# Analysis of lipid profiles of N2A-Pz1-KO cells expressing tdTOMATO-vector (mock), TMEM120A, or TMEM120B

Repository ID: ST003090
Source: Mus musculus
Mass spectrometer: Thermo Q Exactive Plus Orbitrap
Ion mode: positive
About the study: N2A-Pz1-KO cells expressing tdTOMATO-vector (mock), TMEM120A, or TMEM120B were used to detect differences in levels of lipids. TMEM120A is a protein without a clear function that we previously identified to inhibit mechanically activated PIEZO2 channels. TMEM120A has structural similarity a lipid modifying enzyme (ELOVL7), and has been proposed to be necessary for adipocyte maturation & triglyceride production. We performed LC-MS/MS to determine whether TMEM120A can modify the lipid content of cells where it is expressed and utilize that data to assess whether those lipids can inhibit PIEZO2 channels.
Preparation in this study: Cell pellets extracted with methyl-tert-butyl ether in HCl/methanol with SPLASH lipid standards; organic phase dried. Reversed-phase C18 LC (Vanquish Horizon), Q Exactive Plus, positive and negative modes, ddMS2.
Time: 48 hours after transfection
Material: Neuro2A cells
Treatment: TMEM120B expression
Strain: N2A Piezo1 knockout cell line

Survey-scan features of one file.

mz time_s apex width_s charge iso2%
564.988 863 1.1e5 6 - -
860.673 863 1.1e5 3 - -
563.503 863 9.9e4 7 - -
762.528 863 8.5e4 7 - -
598.540 863 7.7e5 12 1 -
786.671 863 1.8e5 9 - -
553.566 863 1.2e5 10 - -
809.649 864 3.9e5 14 - -
662.561 864 3.6e5 8 - -
844.643 864 2.9e5 19 1 -
509.540 864 1.8e5 12 - -
878.710 864 1.6e5 12 - -
689.575 864 1.6e5 10 - -
819.693 864 1.0e5 9 - -
876.704 864 7.7e5 12 - -
346.333 864 1.8e5 10 - -
633.615 864 1.5e5 12 - -
872.669 864 8.9e4 9 - -
835.665 865 7.8e5 15 1 -
803.660 865 2.6e5 12 - -
833.709 865 1.9e5 9 - -
588.557 865 1.7e5 10 - -
854.661 865 1.7e5 12 - -
900.667 865 1.5e5 11 - -
917.766 865 1.2e5 11 - -
403.232 865 1.0e5 13 - -
667.689 865 8.4e4 6 - -
612.564 865 3.0e5 9 1 -
820.677 865 1.7e5 9 - -
812.688 865 1.5e5 9 - -
520.435 865 8.9e4 9 - -
832.239 866 6.6e5 12 - -
799.603 866 6.0e5 15 - -
783.608 866 5.6e5 12 - -
604.577 866 3.7e5 11 - -
808.641 866 1.6e5 8 - -
832.662 866 8.7e4 3 - -
576.571 866 4.0e5 11 - -
596.588 866 2.4e5 11 - -
794.642 866 1.5e5 8 - -
806.604 866 1.4e5 12 - -
611.560 867 6.9e5 15 - -
399.250 867 1.5e5 132 - -
619.529 867 1.4e5 10 - -
720.613 867 1.3e5 9 - -
504.513 867 1.3e5 10 - -
811.684 867 4.9e5 12 - -
648.555 867 1.8e5 10 - -
1071.583 867 1.8e5 16 - -
852.694 867 1.7e5 6 - -
622.613 867 1.4e5 9 - -
835.237 868 2.1e5 12 1 -
553.509 868 1.8e5 10 - -
618.545 868 1.3e5 10 - -
730.691 868 1.2e5 4 - -
624.555 868 7.5e5 12 1 -
877.707 868 5.3e5 11 - -
749.589 868 1.3e5 6 - -
372.318 868 1.1e5 11 - -
486.355 868 9.6e4 4 - -
792.668 868 9.2e4 8 - -
326.253 868 8.6e4 7 - -
864.645 869 6.0e5 17 - -
974.749 869 5.7e5 11 1 -
833.240 869 4.8e5 10 - -
850.667 869 4.4e5 16 - -
834.657 869 2.3e5 12 - -
641.511 869 2.3e5 12 1 -
442.425 869 2.0e5 8 - -
657.621 869 1.1e5 9 - -
448.349 869 8.9e4 5 - -
651.553 869 8.2e5 13 - -
762.589 869 4.3e5 6 - -
614.571 869 2.9e5 4 - -
839.699 869 2.4e5 10 - -
837.672 869 1.5e5 8 - -
846.693 869 1.4e5 10 - -
848.614 869 1.4e5 8 - -
600.519 869 1.2e5 4 - -
664.587 869 9.0e4 9 - -
615.575 870 3.0e5 9 - -
820.658 870 2.4e5 11 - -
687.595 870 2.1e5 12 - -
695.702 870 1.2e5 8 - -
716.675 870 1.0e5 8 - -
605.550 870 1.0e5 5 - -
916.678 870 9.8e4 6 - -
569.513 871 6.0e5 10 1 -
834.237 871 3.7e5 12 - -
865.648 871 3.6e5 13 - -
867.665 871 3.4e5 15 - -
629.571 871 2.6e5 11 1 -
577.574 871 1.8e5 13 - -
616.564 871 1.5e5 10 - -
1072.586 871 1.1e5 8 - -
572.561 871 2.8e5 8 - -
804.647 871 2.4e5 10 - -
656.618 871 2.3e5 10 - -
840.702 871 1.6e5 9 - -
849.618 871 1.1e5 15 - -
760.640 871 8.7e4 4 - -
824.616 872 5.5e5 12 - -
628.602 872 3.9e5 11 - -
851.670 872 3.2e5 14 - -
642.579 872 1.6e5 10 - -
669.565 872 1.5e5 8 - -
681.686 872 1.3e5 12 - -
652.556 872 4.0e5 9 1 -
686.592 872 3.6e5 16 - -
976.755 872 2.0e5 13 - -
756.634 872 1.5e5 18 - -
597.936 872 1.4e5 22 - -
668.618 872 1.2e5 5 - -
1030.803 872 1.1e5 7 - -
851.635 873 3.5e5 15 - -
902.719 873 1.6e5 12 - -
890.661 873 1.6e5 21 - -
655.586 873 1.2e5 13 - -
721.717 873 9.9e4 7 - -
633.485 873 9.0e4 2 - -
301.140 873 8.5e4 8 - -
637.575 873 2.2e5 10 - -
629.605 873 1.9e5 12 - -
697.653 873 1.5e5 9 - -
670.633 873 1.4e5 8 - -
669.597 873 1.3e5 6 - -
747.733 873 1.3e5 8 - -
784.621 874 6.0e5 12 - -
641.591 874 5.2e5 9 - -
798.680 874 2.3e5 12 1 -
558.487 874 2.2e5 9 - -
828.702 874 2.1e5 9 - -
805.650 874 1.5e5 7 - -
315.122 874 1.2e5 15 - -
573.564 874 1.1e5 8 - -
537.879 874 9.1e4 4 - -
677.568 874 5.6e5 9 1 -
602.586 874 3.4e5 10 1 -
772.273 874 2.1e5 12 1 -
546.536 874 1.7e5 9 - -
535.508 875 5.3e5 10 1 -
682.633 875 5.2e5 10 1 -
920.694 875 3.2e5 15 - -
825.619 875 2.9e5 12 - -
909.256 875 1.8e5 10 - -
716.603 875 1.3e5 13 - -
671.637 875 1.0e5 8 - -
700.608 875 8.8e4 4 - -
360.180 875 2.4e5 72 - -
668.594 875 1.7e5 11 - -
707.702 875 1.2e5 7 - -
640.623 875 1.1e5 7 - -
906.258 876 4.7e5 10 - -
641.579 876 3.6e5 10 - -
827.698 876 3.4e5 14 - -
609.601 876 1.9e5 7 - -
751.583 876 1.5e5 9 - -
660.613 876 1.5e5 11 - -
597.536 876 1.0e5 5 - -
667.606 876 4.9e5 10 - -
746.627 876 4.3e5 9 1 -
785.624 876 3.6e5 10 - -
908.256 876 2.7e5 10 - -
665.580 876 2.3e5 5 - -
576.505 876 1.2e5 11 - -
669.532 876 1.1e5 5 - -
888.704 876 8.3e4 7 - -
644.530 877 7.5e5 11 1 -
696.650 877 2.9e5 11 - -
622.548 877 2.5e5 10 - -
921.697 877 2.1e5 13 - -
902.683 877 1.5e5 18 - -
561.523 877 1.2e5 12 - -
762.600 877 5.6e5 10 - -
856.678 877 5.0e5 15 1 -
645.563 877 4.1e5 9 - -
720.553 877 1.1e5 9 - -
850.631 878 5.8e5 14 - -
708.649 878 4.1e5 10 1 -
907.259 878 4.0e5 10 - -
838.684 878 3.9e5 10 - -
627.534 878 2.9e5 8 1 -
722.665 878 2.5e5 10 - -
722.629 878 2.5e5 11 1 -
648.618 878 1.6e5 7 - -
694.633 878 1.4e5 8 - -
520.508 878 1.3e5 10 - -
668.609 878 1.1e5 5 - -
559.491 878 1.1e5 6 - -
680.618 878 9.5e4 7 - -
600.556 878 5.9e5 9 1 -
609.665 878 4.2e5 12 - -
794.684 878 2.3e5 11 1 -
832.667 878 1.5e5 13 - -
981.821 878 1.3e5 5 - -
523.508 878 9.6e4 8 - -
599.580 878 9.1e4 4 - -
670.576 879 2.8e5 10 - -
834.678 879 2.5e5 9 1 -
541.519 879 1.9e5 13 - -
